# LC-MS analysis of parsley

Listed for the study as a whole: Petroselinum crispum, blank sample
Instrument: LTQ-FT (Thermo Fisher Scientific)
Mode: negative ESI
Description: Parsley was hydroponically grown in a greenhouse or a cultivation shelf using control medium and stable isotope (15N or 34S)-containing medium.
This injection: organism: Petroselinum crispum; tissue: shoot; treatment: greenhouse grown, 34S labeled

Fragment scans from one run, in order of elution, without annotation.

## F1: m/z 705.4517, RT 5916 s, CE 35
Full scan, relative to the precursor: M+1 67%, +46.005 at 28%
243.1383|6
277.3453|100
279.2415|65
445.2095|17
447.5194|9
477.9116|7
512.2336|5
563.1895|7
587.4831|5
609.2881|7
620.9730|14
631.8466|8
645.2383|7
647.5797|5
648.7529|5
649.6346|8
661.3392|13
663.2243|26
671.7255|12
673.5165|16
688.5127|12
689.6854|44

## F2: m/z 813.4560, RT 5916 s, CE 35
433.1995|5
478.4070|6
534.3051|12
535.3621|75
536.4865|21
537.4247|100
538.3994|8
560.5346|8
561.3548|62
562.6584|9
563.4556|37
579.4525|6
581.1920|6
653.3902|6
702.1092|10
741.3401|7
769.3578|6
770.9442|6
773.5086|4
779.2162|11
796.3603|8
797.9161|15

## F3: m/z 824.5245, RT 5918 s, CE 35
365.4005|4
494.4811|6
750.2142|7
764.3614|100
786.5281|4
788.6517|16
806.3576|6

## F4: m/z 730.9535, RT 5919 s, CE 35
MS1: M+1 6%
239.7378|44
280.9494|24
325.1940|15
330.9596|33
381.0531|44
470.1714|17
505.8158|18
509.5174|14
526.2559|19
531.1683|51
642.4759|18
646.2551|19
662.3307|45
672.5107|18
687.6219|15
689.6671|22
694.0489|20
710.8200|22
712.0569|20
713.0473|100
713.8121|46
715.4714|42

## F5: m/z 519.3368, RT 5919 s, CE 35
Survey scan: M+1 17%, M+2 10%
265.0542|11
475.3276|42
476.3672|12
501.4239|100
502.3588|26
503.3382|45
504.4716|15

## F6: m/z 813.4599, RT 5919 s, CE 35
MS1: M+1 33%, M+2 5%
321.0635|8
516.6288|7
533.3706|8
534.2591|14
535.3144|76
536.2425|29
537.3821|100
538.3343|12
561.2850|96
562.2664|13
563.4971|34
564.4693|12
567.2238|5
605.4789|19
733.1989|7
757.4554|10
768.6728|7
770.6110|8
771.5501|16
778.9294|5
797.5181|23
798.3713|8

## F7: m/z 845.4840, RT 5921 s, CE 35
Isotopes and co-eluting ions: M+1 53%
535.5558|4
553.5762|16
681.4296|6
699.4191|100
781.0157|20

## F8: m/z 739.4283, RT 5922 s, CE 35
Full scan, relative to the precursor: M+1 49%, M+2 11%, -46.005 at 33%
277.2535|12
279.2070|50
415.3014|4
593.3563|5
631.1645|4
679.2160|5
693.2918|100
720.9988|7
721.7822|6

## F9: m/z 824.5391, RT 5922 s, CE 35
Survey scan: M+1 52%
365.3456|3
740.2575|4
764.3873|100
778.4954|6
786.3459|3
788.5746|11
805.0194|7
806.4636|4

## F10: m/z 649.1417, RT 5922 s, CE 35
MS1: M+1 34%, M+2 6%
255.1802|3
329.3510|4
337.2160|4
436.9026|5
480.8638|4
508.8351|3
515.3558|4
565.3035|4
587.5602|9
589.2491|3
603.4061|9
605.1592|100
611.9848|12
630.5659|20
631.5689|33
633.5717|4

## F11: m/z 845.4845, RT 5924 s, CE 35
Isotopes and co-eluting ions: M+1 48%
535.4999|4
553.5348|19
681.4764|7
699.4059|100
781.0281|20

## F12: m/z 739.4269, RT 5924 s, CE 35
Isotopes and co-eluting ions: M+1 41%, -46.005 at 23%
277.1339|9
279.2856|41
415.3159|3
433.2153|3
477.2662|5
631.0746|5
678.9773|5
693.1774|100
694.9753|4

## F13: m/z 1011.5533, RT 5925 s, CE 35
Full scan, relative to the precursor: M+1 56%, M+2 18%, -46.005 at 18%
397.2991|28
479.1826|15
697.3902|21
764.4513|13
788.6747|14
867.6992|32
896.7576|100
951.4332|13
953.7078|12
965.0786|37
984.7705|70
992.0242|12
992.8168|13
993.5173|12

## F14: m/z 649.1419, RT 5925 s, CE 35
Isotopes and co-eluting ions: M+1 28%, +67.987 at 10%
326.0809|6
409.7038|4
447.1908|4
457.8671|5
479.1036|5
533.5446|6
550.8427|5
564.7258|4
571.4734|5
580.9491|7
587.7925|3
595.5833|4
603.8842|4
604.6224|16
605.2457|100
630.6146|8
631.5806|41

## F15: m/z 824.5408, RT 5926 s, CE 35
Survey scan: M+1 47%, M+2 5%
365.3563|3
635.5107|4
740.4247|4
764.4987|100
786.2794|3
788.4809|5
805.1342|7
806.3375|4

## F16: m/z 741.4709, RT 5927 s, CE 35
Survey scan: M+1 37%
277.2337|15
505.3621|100
595.4676|3
695.1443|3

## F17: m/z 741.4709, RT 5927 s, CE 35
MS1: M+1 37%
278.2824|6
412.3277|20
505.3091|100
506.3480|48
595.6236|5

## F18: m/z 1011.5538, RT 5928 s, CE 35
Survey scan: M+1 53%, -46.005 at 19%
399.2321|100
453.2556|41
571.6031|27
608.1572|37
691.9332|33
737.3886|40
750.6569|23
757.4312|36
865.3656|50
925.0032|92
946.5438|36
978.3262|52
990.7985|46
992.9045|14
994.4930|53
1005.5695|22
1007.9556|29

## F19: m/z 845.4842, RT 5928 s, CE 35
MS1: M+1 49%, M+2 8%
553.5197|7
554.5255|6
682.5449|9
699.4754|22
700.4401|100
782.0125|10
825.9982|3

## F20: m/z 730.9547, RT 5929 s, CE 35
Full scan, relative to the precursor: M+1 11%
231.9242|14
278.1780|48
281.1459|35
330.9197|30
368.9778|16
381.1520|57
431.1976|30
449.1422|15
467.9943|18
531.7504|14
581.1022|43
617.2853|22
642.6072|14
669.4472|20
670.4743|29
673.5674|17
683.8740|34
684.9338|23
685.6750|17
710.9222|22
712.6602|100
713.5283|54

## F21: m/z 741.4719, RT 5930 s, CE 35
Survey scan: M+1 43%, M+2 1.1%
277.2000|9
505.3054|100
595.4524|3

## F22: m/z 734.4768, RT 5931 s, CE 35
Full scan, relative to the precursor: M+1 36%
277.2783|100
278.2434|36
474.1918|13
475.2539|9
717.5010|9

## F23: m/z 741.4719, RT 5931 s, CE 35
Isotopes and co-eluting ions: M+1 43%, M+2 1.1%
277.2921|15
281.2124|3
412.2263|16
505.2385|100
506.2959|51
595.3062|4
596.5518|3

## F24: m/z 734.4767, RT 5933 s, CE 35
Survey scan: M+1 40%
277.2004|100
278.2762|37
474.2869|9
475.4557|6

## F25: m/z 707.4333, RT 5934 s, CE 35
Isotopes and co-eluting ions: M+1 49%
211.1208|31
235.1225|4
277.3120|100
279.1890|58
429.2725|22
447.3430|19
513.1523|4
541.4436|3
617.3105|5
620.9459|4
645.8369|4
647.5320|4
661.4326|6
663.1644|17
688.5992|5
689.6014|17
697.6660|3

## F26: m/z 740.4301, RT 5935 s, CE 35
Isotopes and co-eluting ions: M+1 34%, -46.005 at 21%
208.9184|3
277.3157|17
283.2910|4
415.3607|6
432.9676|8
459.3818|9
477.2673|6
487.2855|4
506.5465|4
514.3676|5
573.4694|6
577.5682|7
653.0502|3
661.5462|4
678.6678|5
679.8063|5
680.7659|6
693.4939|13
694.1959|100
706.7075|5
719.9872|5
721.8149|21

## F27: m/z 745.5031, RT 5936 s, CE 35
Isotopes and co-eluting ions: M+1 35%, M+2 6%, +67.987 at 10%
255.2678|74
279.2921|100
280.2082|19
342.4008|12
391.1158|6
415.3344|26
416.2714|5
465.3610|6
466.2111|6
483.4651|10
489.5153|8
490.4263|6
507.2377|24
508.3854|12
509.2578|13
510.4323|6
584.4257|6
681.8895|29
686.4730|32
701.9001|7
727.4697|9
728.6273|7

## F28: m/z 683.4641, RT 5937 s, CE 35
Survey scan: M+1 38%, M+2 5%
211.2018|9
212.2439|10
213.2712|5
248.9138|5
255.2398|48
277.2972|100
285.0072|5
339.3350|6
341.2409|6
353.3472|5
423.1648|16
447.2294|6
449.0163|4
467.1323|5
605.1357|4
608.8477|4
636.8148|15
637.5677|6
639.3002|7
640.9416|4
664.3326|15
665.4661|39

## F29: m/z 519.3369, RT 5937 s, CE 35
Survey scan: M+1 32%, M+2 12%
265.1241|12
475.3880|31
476.3421|8
477.3000|3
501.3737|100
502.4483|26
503.4672|26
504.4974|13

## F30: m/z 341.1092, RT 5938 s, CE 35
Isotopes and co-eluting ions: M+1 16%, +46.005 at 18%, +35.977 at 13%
113.0096|8
118.9365|16
143.1289|6
161.0070|8
178.9494|47
183.0627|29
184.0465|28
185.0406|21
199.0628|12
213.0661|6
249.0511|4
253.2162|7
261.2721|8
283.1277|7
295.2979|9
296.3328|11
297.2726|22
299.2336|5
312.3500|5
321.3132|8
323.3817|100
325.0640|22

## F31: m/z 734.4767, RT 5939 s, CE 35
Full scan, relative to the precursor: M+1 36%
277.3281|100
474.3221|17
715.4147|3

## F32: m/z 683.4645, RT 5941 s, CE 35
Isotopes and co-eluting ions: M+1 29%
211.1779|12
213.1539|8
255.3150|46
277.1859|100
308.1280|6
423.3618|23
447.2619|34
458.3226|6
489.3447|10
493.4536|5
524.2643|7
565.6530|6
583.1014|6
607.6163|6
621.2047|8
629.4387|8
636.5527|8
637.3676|5
638.4266|12
639.7644|7
649.7888|10
665.7931|7

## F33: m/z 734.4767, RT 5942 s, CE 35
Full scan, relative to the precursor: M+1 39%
277.2153|100
456.3054|3
474.3777|12
689.9908|4

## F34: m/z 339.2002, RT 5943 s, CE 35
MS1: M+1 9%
183.0817|100
184.0828|63
196.9878|5
198.0440|6
255.0967|4
275.3000|14
277.2559|6
295.2341|27
321.2496|32

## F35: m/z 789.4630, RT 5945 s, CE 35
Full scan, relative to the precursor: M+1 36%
227.0418|7
531.4290|3
533.2580|36
534.2000|4
538.3102|5
539.3403|100
540.3587|6
771.9926|6

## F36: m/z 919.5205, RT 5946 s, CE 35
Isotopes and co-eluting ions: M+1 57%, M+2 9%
413.4146|6
431.4293|4
487.3800|14
505.3549|16
755.5584|5
773.5068|100
874.9742|3

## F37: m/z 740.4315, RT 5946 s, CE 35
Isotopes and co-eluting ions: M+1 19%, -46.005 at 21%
279.2060|49
281.2338|5
283.1696|7
459.4568|3
461.2534|4
477.3903|4
563.7541|3
609.5562|7
622.5900|4
625.5024|7
636.3359|4
651.7969|3
679.6670|3
680.6813|3
681.5709|6
693.1453|15
694.2592|100
705.6489|6
721.3558|4
722.5159|5

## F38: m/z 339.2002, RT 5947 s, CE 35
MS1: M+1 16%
170.0748|6
183.0344|100
184.0682|78
185.1960|6
197.0353|5
239.0185|3
240.0864|3
253.1313|4
281.2205|4
295.1761|40
297.1835|5
320.6634|6
321.3057|42

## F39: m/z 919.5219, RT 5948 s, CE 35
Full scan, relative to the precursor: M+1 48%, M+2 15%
413.3664|4
431.3302|5
487.3391|10
505.3546|15
755.3372|4
773.4902|100

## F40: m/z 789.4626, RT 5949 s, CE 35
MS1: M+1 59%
227.0978|6
459.2106|3
533.3008|29
537.1959|4
539.3019|100
540.3757|9
557.2605|6
700.6838|3
771.1219|6

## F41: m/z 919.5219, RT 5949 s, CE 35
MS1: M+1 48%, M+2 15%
414.3517|4
431.3377|5
432.3913|7
487.2894|9
488.3580|5
505.3276|8
506.3317|8
773.4548|28
774.4622|100
902.6415|5

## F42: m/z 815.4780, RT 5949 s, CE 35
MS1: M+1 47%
285.3063|6
427.4843|6
528.9846|4
531.2999|4
533.6684|6
534.8647|30
535.4957|74
536.3390|29
537.2869|100
538.4984|14
552.5250|5
555.6273|10
561.2260|57
562.2048|19
563.4536|43
579.3292|20
685.5596|7
731.2997|5
769.4791|6
771.8194|12
796.8852|10
797.7096|9

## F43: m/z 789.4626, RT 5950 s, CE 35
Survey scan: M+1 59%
227.1313|23
255.2347|8
448.2996|8
478.5851|9
505.4165|19
533.3850|51
534.3699|33
537.4417|14
538.3832|15
539.4276|77
540.4141|100
722.2380|12
729.3369|19
744.3342|20
746.5729|11
770.1887|14
771.0757|10
772.0875|26
772.6981|14
773.6182|14
775.6938|8
776.6756|11

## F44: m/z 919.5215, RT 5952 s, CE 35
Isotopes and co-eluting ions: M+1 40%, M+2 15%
413.1788|4
431.3201|4
487.2601|5
488.3665|5
505.3853|11
506.4293|8
756.6161|6
773.4302|20
774.4849|100

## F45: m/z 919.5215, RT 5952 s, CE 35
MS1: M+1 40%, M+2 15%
431.1627|5
432.4312|8
433.2888|7
487.3926|8
488.3925|5
489.3947|4
505.4473|5
506.3629|13
507.4471|7
719.5126|3
757.5980|6
773.4699|6
774.6968|59
775.5934|100
877.5652|3

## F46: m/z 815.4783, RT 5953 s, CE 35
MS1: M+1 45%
306.3101|4
473.3451|6
533.5070|4
535.2064|73
536.2985|17
537.2704|100
538.2697|20
560.5162|4
561.3607|64
562.3914|21
563.4022|8
699.4642|5
722.8262|4
731.1042|8
755.2061|10
761.3569|4
765.5350|5
769.8615|4
771.1802|7
778.9926|5
779.6067|6
797.3746|14

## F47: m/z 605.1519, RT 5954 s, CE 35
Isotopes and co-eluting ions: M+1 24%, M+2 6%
269.1055|100
311.2357|5
443.1953|7
473.1876|31
545.1570|25
563.2291|65
587.4030|9

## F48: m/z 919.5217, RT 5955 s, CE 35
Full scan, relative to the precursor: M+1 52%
413.2861|6
414.2602|4
431.4252|3
432.4289|6
433.2136|4
488.3667|6
489.3355|6
505.3044|7
506.3421|9
507.3802|5
773.8050|14
774.6338|36
775.4326|100

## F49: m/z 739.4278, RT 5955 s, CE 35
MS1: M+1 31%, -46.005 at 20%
277.2909|12
279.2165|27
280.1299|5
415.1929|5
459.2719|3
477.3605|3
513.0068|4
553.4757|4
631.1469|6
678.4651|4
679.4297|9
680.3146|4
693.0725|100
693.8153|3
695.3842|4
720.8118|6

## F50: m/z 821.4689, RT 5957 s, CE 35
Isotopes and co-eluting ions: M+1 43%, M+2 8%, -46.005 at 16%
289.3189|38
311.3752|6
439.4716|8
507.2457|10
525.3679|23
569.1956|6
609.6266|6
652.7512|20
675.3536|6
703.0954|15
721.4528|7
757.1428|18
760.7160|12
763.6253|6
771.4172|7
775.2138|100
777.5583|8
785.4400|22
792.3886|8
802.4712|18
803.2012|14
804.1547|11

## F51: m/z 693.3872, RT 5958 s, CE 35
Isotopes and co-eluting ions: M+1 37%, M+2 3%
207.0189|13
249.2768|10
253.0770|24
429.4230|4
437.4854|4
443.1696|38
461.3250|100
485.0363|4
531.3600|10
533.6619|5
539.8293|6
589.6895|7
603.4615|4
631.6390|6
633.6532|14
635.6824|5
647.9876|7
649.4003|16
652.9167|4
657.5889|7
674.5866|14
675.5087|33

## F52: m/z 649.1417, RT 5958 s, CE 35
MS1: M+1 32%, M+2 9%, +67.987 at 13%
381.3638|3
395.2556|4
514.5971|3
519.2205|6
529.5760|3
532.4407|9
563.6274|5
587.7040|7
590.2061|8
602.4105|7
603.5856|9
604.8145|7
605.4492|100
612.2351|5
629.1791|6
630.6492|19
631.6851|31
632.4753|4

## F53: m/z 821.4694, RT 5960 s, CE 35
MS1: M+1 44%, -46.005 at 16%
289.1806|100
307.3014|34
323.2090|15
423.4188|14
507.2485|27
525.0148|41
539.1155|19
543.4413|15
567.3710|14
675.7212|12
692.2037|17
733.5685|24
757.3114|55
760.6412|33
762.7474|33
771.1486|15
774.9971|82
775.7019|41
776.8051|25
793.4666|37
802.9273|86
803.7059|29

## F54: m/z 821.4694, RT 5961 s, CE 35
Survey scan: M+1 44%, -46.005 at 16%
250.3088|17
289.2834|61
435.6663|13
504.4406|19
507.9028|13
525.3405|13
533.2524|17
537.6411|36
538.7346|30
603.7526|33
640.1082|37
658.7414|17
717.7415|27
758.4368|64
762.1531|48
775.7870|37
776.4396|90
786.4295|67
799.7398|15
803.7670|100
804.7984|58
805.4565|12

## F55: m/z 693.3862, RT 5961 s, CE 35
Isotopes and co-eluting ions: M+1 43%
197.1492|4
207.2188|10
253.0042|9
299.2657|4
413.4988|4
443.2566|31
461.3423|100
485.1627|3
630.7332|5
631.7210|5
633.7306|5
647.2055|9
649.5905|6
674.9870|16
675.8085|8

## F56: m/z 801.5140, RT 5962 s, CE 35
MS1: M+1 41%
313.2305|12
345.3191|3
413.3916|50
431.3499|29
487.3016|100
505.3251|89
507.3262|4
709.5328|6
727.5887|12
741.5016|5
758.3708|3

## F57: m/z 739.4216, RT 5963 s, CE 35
277.2881|10
505.4094|100
595.4218|4

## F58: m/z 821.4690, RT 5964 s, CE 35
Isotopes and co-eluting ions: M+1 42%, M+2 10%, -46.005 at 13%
249.2799|44
286.2250|16
289.1885|35
486.0496|21
525.2625|10
526.3762|23
544.2949|15
563.3375|12
629.4583|14
676.0848|23
749.6939|15
757.9722|28
758.6688|37
759.9131|26
761.2537|15
762.5938|31
776.2908|100
778.4834|23
786.6314|45
789.5241|11
803.3781|50
804.1411|67

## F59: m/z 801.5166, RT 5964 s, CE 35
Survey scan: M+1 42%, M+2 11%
313.2960|8
345.3350|4
413.3725|39
431.2557|23
487.3104|69
489.4094|3
505.3795|100
709.4933|4
727.5097|8
741.5853|5
781.0652|4

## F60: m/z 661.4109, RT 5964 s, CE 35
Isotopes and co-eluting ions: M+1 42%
389.4206|7
393.3825|12
423.3514|11
446.2831|7
449.3268|10
509.9269|11
520.2518|11
522.3141|13
534.4788|7
540.2532|8
564.8079|8
598.3875|7
599.7181|19
615.2159|13
616.2982|100
617.5677|26
618.3455|25
619.6599|25
626.0412|16
634.3143|15
643.1887|20
644.2971|18

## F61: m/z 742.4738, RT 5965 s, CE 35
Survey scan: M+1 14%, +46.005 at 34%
277.3196|11
412.4038|38
413.3786|4
505.3306|100
506.4105|62
595.5237|7
596.5807|5

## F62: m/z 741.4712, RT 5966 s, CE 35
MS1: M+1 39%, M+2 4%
277.3107|11
413.2569|4
505.3746|100
595.5199|7

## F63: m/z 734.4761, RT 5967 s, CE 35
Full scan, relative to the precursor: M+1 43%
277.2468|100
279.2628|3
456.4526|4
474.2557|12
475.2592|6
675.9035|3
717.4876|9
